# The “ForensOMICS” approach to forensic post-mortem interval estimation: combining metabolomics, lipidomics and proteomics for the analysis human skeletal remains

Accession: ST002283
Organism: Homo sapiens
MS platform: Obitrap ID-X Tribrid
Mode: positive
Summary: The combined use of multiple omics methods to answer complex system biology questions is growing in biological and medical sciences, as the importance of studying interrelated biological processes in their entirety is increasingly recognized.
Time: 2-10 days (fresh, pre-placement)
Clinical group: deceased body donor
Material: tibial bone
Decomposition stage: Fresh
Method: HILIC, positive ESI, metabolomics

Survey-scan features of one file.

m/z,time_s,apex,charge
141.958,2,7.3e4,-
709.514,3,5.1e4,-
284.206,3,5.1e4,-
328.232,3,5.8e4,-
372.259,3,5.5e4,-
173.461,5,1.8e5,-
121.966,5,8.9e4,-
597.749,5,7.3e4,-
596.377,5,1.2e5,-
173.458,10,1.4e5,-
734.520,12,1.3e5,-
519.042,12,7.0e4,-
779.046,12,4.8e4,-
651.120,14,7.3e4,-
642.110,14,4.9e4,-
607.762,20,5.9e4,-
800.057,27,1.6e5,-
567.360,27,1.4e5,-
858.599,27,1.3e5,-
822.069,27,1.1e5,-
797.495,27,1.1e5,-
740.462,27,9.4e4,-
841.522,27,9.2e4,2
332.330,27,8.7e4,-
624.955,27,8.4e4,-
284.206,27,8.1e4,-
328.232,27,7.0e4,-
379.249,27,6.9e4,-
923.636,27,6.2e4,1
965.714,27,6.1e4,-
372.259,27,5.8e4,-
525.042,27,5.7e4,-
467.802,27,5.6e4,-
804.487,27,5.4e4,-
902.625,27,5.3e4,-
416.285,27,5.1e4,-
553.485,27,4.9e4,-
298.185,27,4.7e4,-
820.508,27,4.4e4,-
524.373,28,9.7e4,-
554.392,28,7.8e4,-
644.407,28,7.1e4,-
598.418,28,4.8e4,-
173.458,29,1.2e5,-
813.571,35,3.3e5,-
592.753,35,1.9e5,3
538.010,35,1.8e5,-
508.325,35,1.5e5,-
582.036,35,1.4e5,-
493.649,35,1.3e5,-
843.580,35,1.3e5,-
753.971,35,1.2e5,-
775.483,35,1.2e5,-
596.377,35,1.2e5,-
880.112,35,1.1e5,-
616.958,35,1.0e5,-
731.959,35,1.0e5,-
534.387,35,1.0e5,-
740.462,35,9.6e4,1
797.997,35,9.3e4,-
858.600,35,9.2e4,-
423.275,35,8.6e4,-
611.386,35,8.6e4,-
572.932,35,8.5e4,-
666.421,35,8.2e4,-
625.727,35,8.0e4,-
666.467,35,7.8e4,-
508.993,35,6.7e4,-
627.435,35,6.6e4,-
757.034,35,6.5e4,-
637.113,35,6.1e4,-
709.514,35,6.1e4,-
640.737,35,6.1e4,-
564.070,35,6.0e4,-
833.637,35,6.0e4,-
422.384,35,5.8e4,-
598.418,35,5.8e4,-
543.840,35,5.4e4,-
745.584,35,5.0e4,-
519.376,35,4.9e4,-
859.101,35,4.7e4,-
600.430,35,4.7e4,-
479.643,35,4.4e4,-
628.193,35,4.3e4,-
556.404,35,4.3e4,-
798.499,35,4.3e4,-
581.701,40,1.4e5,-
536.402,40,1.2e5,-
626.396,40,5.5e4,-
666.129,40,5.3e4,-
558.917,40,4.9e4,-
754.473,40,4.7e4,-
837.088,40,4.6e4,-
945.650,40,4.5e4,-
492.377,40,4.3e4,-
835.584,42,2.3e5,2
799.555,42,1.9e5,-
709.444,42,1.8e5,2
577.365,42,1.7e5,-
753.470,42,1.5e5,-
